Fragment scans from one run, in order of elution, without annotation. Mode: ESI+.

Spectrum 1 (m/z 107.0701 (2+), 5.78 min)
Mz 66.0339 | relInt 100.00
Mz 89.0596 | relInt 19.02
Mz 80.0493 | relInt 4.66
Mz 91.0541 | relInt 4.61
Mz 79.0541 | relInt 4.33
Mz 56.0497 | relInt 2.91
Mz 105.0698 | relInt 2.87

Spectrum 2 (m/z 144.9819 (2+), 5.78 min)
Mz 121.9660 | relInt 100.00
Mz 62.9292 | relInt 16.17
Mz 103.9554 | relInt 4.15
Mz 144.9820 | relInt 2.55
Mz 116.0705 | relInt 2.02

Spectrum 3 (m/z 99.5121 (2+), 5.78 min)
Mz 82.0651 | relInt 100.00
Mz 56.0497 | relInt 71.17
Mz 57.0450 | relInt 69.80
Mz 88.0042 | relInt 49.50
Mz 58.0290 | relInt 48.05
Mz 58.0654 | relInt 46.98
Mz 72.0444 | relInt 40.16
Mz 97.0094 | relInt 32.97
Mz 58.0528 | relInt 32.56
Mz 72.0682 | relInt 31.79
Mz 115.9640 | relInt 29.76
Mz 83.0239 | relInt 29.18
Mz 83.0602 | relInt 23.86
Mz 58.0402 | relInt 22.87
Mz 59.0606 | relInt 22.18
Mz 82.0480 | relInt 14.80
Mz 116.9718 | relInt 13.56
Mz 55.0545 | relInt 10.92
Mz 72.0807 | relInt 10.36
Mz 71.0604 | relInt 9.83
Mz 58.0483 | relInt 6.42
Mz 70.0652 | relInt 6.29
Mz 82.0286 | relInt 5.96
Mz 83.0854 | relInt 5.93
Mz 68.0495 | relInt 3.70
Mz 57.9349 | relInt 3.43
Mz 55.0181 | relInt 3.12
Mz 59.0242 | relInt 2.87

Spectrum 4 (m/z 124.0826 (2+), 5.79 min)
Mz 83.0603 | relInt 100.00
Mz 83.0559 | relInt 54.21
Mz 81.0528 | relInt 47.41
Mz 82.0525 | relInt 35.51
Mz 81.0447 | relInt 33.55
Mz 107.0603 | relInt 31.14
Mz 97.0760 | relInt 23.38
Mz 80.0494 | relInt 22.91
Mz 83.0239 | relInt 20.13
Mz 56.0497 | relInt 19.81
Mz 97.0477 | relInt 10.55

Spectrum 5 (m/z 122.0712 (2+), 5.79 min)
Mz 122.0712 | relInt 100.00
Mz 81.0447 | relInt 14.87
Mz 95.0603 | relInt 8.51
Mz 82.0525 | relInt 8.42
Mz 54.0341 | relInt 7.17
Mz 68.0496 | relInt 1.45
Mz 58.0290 | relInt 1.30
Mz 105.0446 | relInt 0.74
Mz 81.0209 | relInt 0.67
Mz 70.0651 | relInt 0.63
Mz 62.9292 | relInt 0.57

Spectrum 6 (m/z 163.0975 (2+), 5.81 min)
Mz 54.0341 | relInt 100.00
Mz 163.0976 | relInt 78.61
Mz 81.0446 | relInt 76.86
Mz 122.0711 | relInt 62.84
Mz 57.0701 | relInt 35.33
Mz 89.0596 | relInt 31.64
Mz 55.0545 | relInt 11.60
Mz 82.0525 | relInt 9.78
Mz 123.0790 | relInt 9.08
Mz 140.0815 | relInt 7.92
Mz 110.0713 | relInt 7.87
Mz 136.0868 | relInt 7.29
Mz 107.0702 | relInt 5.70
Mz 101.0959 | relInt 5.22
Mz 95.0602 | relInt 4.13
Mz 85.9453 | relInt 2.47
Mz 83.0853 | relInt 2.25
Mz 121.0756 | relInt 2.09

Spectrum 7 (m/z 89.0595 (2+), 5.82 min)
Mz 87.0040 | relInt 100.00
Mz 89.0596 | relInt 61.72
Mz 90.9476 | relInt 34.08
Mz 72.0443 | relInt 25.73
Mz 72.9370 | relInt 24.89
Mz 108.9581 | relInt 21.24
Mz 96.0091 | relInt 14.00
Mz 75.4959 | relInt 9.55
Mz 55.9346 | relInt 8.62
Mz 77.9986 | relInt 8.55
Mz 71.0684 | relInt 8.37
Mz 99.9479 | relInt 3.81
Mz 84.5013 | relInt 3.63

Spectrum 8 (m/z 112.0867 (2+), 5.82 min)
Mz 112.0868 | relInt 100.00
Mz 98.0071 | relInt 19.89
Mz 89.0018 | relInt 19.80
Mz 70.0651 | relInt 10.80
Mz 70.0525 | relInt 10.06
Mz 71.0365 | relInt 9.47
Mz 71.0603 | relInt 8.42
Mz 117.9594 | relInt 5.67
Mz 85.0759 | relInt 5.43
Mz 95.0602 | relInt 5.09
Mz 68.0495 | relInt 4.00
Mz 118.9672 | relInt 2.27
Mz 54.0341 | relInt 1.68
Mz 59.0606 | relInt 1.67
Mz 107.0124 | relInt 1.55
Mz 71.0240 | relInt 1.28
Mz 84.0556 | relInt 1.21
Mz 79.9963 | relInt 1.07
Mz 95.0854 | relInt 1.06
Mz 95.0238 | relInt 0.86
Mz 98.5088 | relInt 0.70
Mz 100.5098 | relInt 0.65
Mz 56.0497 | relInt 0.64
Mz 53.9977 | relInt 0.59
Mz 98.5072 | relInt 0.58
Mz 59.9304 | relInt 0.57
Mz 69.0447 | relInt 0.56
Mz 77.4939 | relInt 0.56

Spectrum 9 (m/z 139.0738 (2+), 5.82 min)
Mz 98.0474 | relInt 100.00
Mz 116.9718 | relInt 41.89
Mz 57.0212 | relInt 22.27
Mz 139.0743 | relInt 18.05
Mz 97.0760 | relInt 15.62
Mz 68.9971 | relInt 15.43
Mz 115.9640 | relInt 15.17
Mz 98.0712 | relInt 14.89
Mz 122.0712 | relInt 11.52
Mz 72.0807 | relInt 10.41
Mz 111.0075 | relInt 9.52
Mz 58.0290 | relInt 9.45
Mz 57.9350 | relInt 9.22
Mz 56.0497 | relInt 8.74
Mz 81.0448 | relInt 7.05
Mz 55.0545 | relInt 6.43
Mz 99.0426 | relInt 6.07
Mz 57.0450 | relInt 5.82
Mz 112.0506 | relInt 5.04
Mz 110.0713 | relInt 4.38
Mz 96.0555 | relInt 4.17
Mz 69.0699 | relInt 4.00
Mz 85.0508 | relInt 3.94
Mz 121.1012 | relInt 3.48
Mz 112.0869 | relInt 3.41
Mz 93.0697 | relInt 3.12

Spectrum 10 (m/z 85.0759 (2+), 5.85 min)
Mz 85.0759 | relInt 100.00
Mz 68.0495 | relInt 43.03
Mz 58.0654 | relInt 10.00
Mz 57.0449 | relInt 9.93
Mz 56.0497 | relInt 6.67

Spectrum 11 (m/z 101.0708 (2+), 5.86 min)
Mz 59.0606 | relInt 100.00
Mz 101.0708 | relInt 10.91
Mz 60.0446 | relInt 8.43
Mz 57.0701 | relInt 5.46
Mz 56.0497 | relInt 3.99
Mz 58.0289 | relInt 2.48
Mz 55.0545 | relInt 2.08

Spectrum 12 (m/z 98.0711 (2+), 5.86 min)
Mz 98.0712 | relInt 100.00
Mz 81.0446 | relInt 52.20
Mz 57.0450 | relInt 20.63
Mz 54.0341 | relInt 13.61
Mz 56.0372 | relInt 7.57
Mz 71.0603 | relInt 4.90
Mz 57.0212 | relInt 4.10
Mz 56.0497 | relInt 3.18
Mz 87.0040 | relInt 1.08

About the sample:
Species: Mus musculus
Mass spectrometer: Thermo Exactive Plus Orbitrap
Method: HILIC, positive mode
Material: bone marrow-derived macrophages
Genotype: wild type
Time: 9 h
Treatment: cystine starvation plus LPS
Run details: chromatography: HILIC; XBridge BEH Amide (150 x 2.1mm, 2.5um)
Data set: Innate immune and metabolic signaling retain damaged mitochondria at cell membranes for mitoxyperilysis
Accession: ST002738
